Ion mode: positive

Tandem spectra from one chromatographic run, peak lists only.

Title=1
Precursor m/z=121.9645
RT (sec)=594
Product m/z,RelativeIntensity
100.950,11
121.966,1000
$$$$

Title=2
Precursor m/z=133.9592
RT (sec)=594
Product m/z,RelativeIntensity
123.963,1000
123.989,70
124.027,44
133.960,199
$$$$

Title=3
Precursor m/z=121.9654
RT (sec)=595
Product m/z,RelativeIntensity
103.954,13
121.965,1000
$$$$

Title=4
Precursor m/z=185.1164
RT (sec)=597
Product m/z,RelativeIntensity
99.045,44
114.954,84
117.958,90
126.088,49
126.965,40
131.950,35
132.966,130
140.998,35
143.958,75
148.960,73
150.941,40
161.971,205
173.983,59
185.115,1000
$$$$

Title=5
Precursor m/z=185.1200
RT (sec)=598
Product m/z,RelativeIntensity
102.093,220
114.956,1000
115.961,299
116.954,228
116.971,339
126.967,220
127.075,181
132.959,283
133.976,173
143.959,559
148.957,244
161.967,709
163.963,181
179.980,480
$$$$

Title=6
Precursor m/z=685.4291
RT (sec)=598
Product m/z,RelativeIntensity
188.086,71
233.106,61
349.153,61
367.172,76
486.895,71
500.958,63
560.481,71
569.393,63
623.680,69
642.011,74
683.258,79
683.331,66
683.433,61
685.431,1000
$$$$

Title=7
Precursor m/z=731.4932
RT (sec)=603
Product m/z,RelativeIntensity
256.087,52
373.232,50
551.312,71
607.408,79
663.447,71
685.442,50
686.443,694
687.443,1000
687.493,133
688.445,139
689.420,56
691.418,91
728.416,60
731.485,141
$$$$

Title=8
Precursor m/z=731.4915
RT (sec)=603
Product m/z,RelativeIntensity
383.137,49
384.119,45
495.262,54
607.396,65
663.456,90
664.457,96
665.456,45
685.442,66
686.436,834
687.443,1000
688.448,370
691.420,121
691.921,105
731.494,225
$$$$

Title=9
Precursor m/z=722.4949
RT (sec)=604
Product m/z,RelativeIntensity
495.263,47
663.453,136
664.451,68
685.436,1000
686.438,223
$$$$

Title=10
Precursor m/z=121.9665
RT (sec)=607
Product m/z,RelativeIntensity
83.056,11
98.953,17
106.074,11
108.068,8
121.966,1000
$$$$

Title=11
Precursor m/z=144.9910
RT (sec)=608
Product m/z,RelativeIntensity
121.966,1000
131.961,356
$$$$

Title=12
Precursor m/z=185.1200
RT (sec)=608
Product m/z,RelativeIntensity
102.956,135
114.955,734
115.963,297
116.967,180
132.967,275
133.974,207
134.962,167
140.993,216
143.959,1000
145.954,167
148.960,180
158.959,108
161.968,653
173.991,104
$$$$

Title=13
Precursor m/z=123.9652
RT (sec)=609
Product m/z,RelativeIntensity
83.064,54
115.970,78
123.963,1000
$$$$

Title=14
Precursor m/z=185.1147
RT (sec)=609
Product m/z,RelativeIntensity
114.954,233
116.951,64
117.978,76
132.968,117
135.965,53
139.987,67
143.960,267
145.950,47
158.958,50
161.971,188
162.987,50
163.973,50
179.984,82
185.113,1000
$$$$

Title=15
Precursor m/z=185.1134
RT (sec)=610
Product m/z,RelativeIntensity
114.959,131
115.963,83
116.949,62
116.973,40
117.984,70
119.971,48
122.972,59
143.959,170
145.953,40
148.962,56
161.967,197
162.964,43
180.001,46
185.115,1000
$$$$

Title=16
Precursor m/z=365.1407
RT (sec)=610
Product m/z,RelativeIntensity
80.947,210
90.979,128
129.988,89
181.089,72
193.087,82
217.096,72
275.123,72
305.123,79
307.190,141
335.227,92
338.167,98
363.149,75
363.181,138
365.137,1000
$$$$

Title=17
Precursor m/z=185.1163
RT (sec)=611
Product m/z,RelativeIntensity
84.946,37
112.952,34
114.956,268
115.961,41
116.969,80
117.977,47
133.966,39
143.960,260
145.957,72
148.961,78
161.967,176
163.961,37
170.093,34
185.114,1000
$$$$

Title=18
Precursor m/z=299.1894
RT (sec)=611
Product m/z,RelativeIntensity
113.101,560
129.114,520
163.872,380
175.109,420
176.976,640
191.063,420
231.032,580
237.003,540
242.871,700
243.119,460
253.173,620
254.186,460
256.067,780
283.176,1000
$$$$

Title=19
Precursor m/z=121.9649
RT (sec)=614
Product m/z,RelativeIntensity
80.938,13
104.066,28
121.966,1000
$$$$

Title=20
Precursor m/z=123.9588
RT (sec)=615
Product m/z,RelativeIntensity
83.060,1000
94.065,273
107.067,428
$$$$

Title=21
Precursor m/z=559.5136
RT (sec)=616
Product m/z,RelativeIntensity
101.069,37
123.041,35
175.031,37
179.071,41
197.009,34
230.165,38
301.001,37
311.148,38
397.161,39
407.200,38
411.194,38
539.019,35
557.276,56
559.513,1000
$$$$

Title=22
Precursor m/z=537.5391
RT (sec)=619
Product m/z,RelativeIntensity
80.951,70
82.944,70
148.075,66
195.095,76
235.126,52
253.133,68
267.150,83
281.293,210
282.280,1000
283.282,339
299.307,57
351.229,57
535.328,92
537.538,488
$$$$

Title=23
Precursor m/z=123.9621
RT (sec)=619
Product m/z,RelativeIntensity
92.935,58
123.965,1000
$$$$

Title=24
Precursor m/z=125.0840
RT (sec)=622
Product m/z,RelativeIntensity
83.060,94
84.056,90
115.967,90
125.083,1000
$$$$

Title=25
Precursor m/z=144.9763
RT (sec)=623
Product m/z,RelativeIntensity
121.966,1000
131.961,395
$$$$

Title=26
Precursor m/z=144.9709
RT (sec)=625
Product m/z,RelativeIntensity
121.966,1000
123.964,51
131.961,398
$$$$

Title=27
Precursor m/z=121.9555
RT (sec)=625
Product m/z,RelativeIntensity
103.958,1000
$$$$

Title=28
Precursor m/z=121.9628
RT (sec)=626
Product m/z,RelativeIntensity
121.935,23
121.966,1000
122.072,25
122.098,54
$$$$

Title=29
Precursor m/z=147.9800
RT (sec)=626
Product m/z,RelativeIntensity
123.964,1000
133.959,446
$$$$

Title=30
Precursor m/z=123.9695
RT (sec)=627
Product m/z,RelativeIntensity
107.058,1000
$$$$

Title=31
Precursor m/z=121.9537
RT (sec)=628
Product m/z,RelativeIntensity
121.104,59
121.965,1000
122.049,35
122.070,42
122.095,81
$$$$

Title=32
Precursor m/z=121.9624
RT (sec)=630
Product m/z,RelativeIntensity
103.952,20
108.948,25
121.966,1000
$$$$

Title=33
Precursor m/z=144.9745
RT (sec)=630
Product m/z,RelativeIntensity
121.966,1000
131.961,417
$$$$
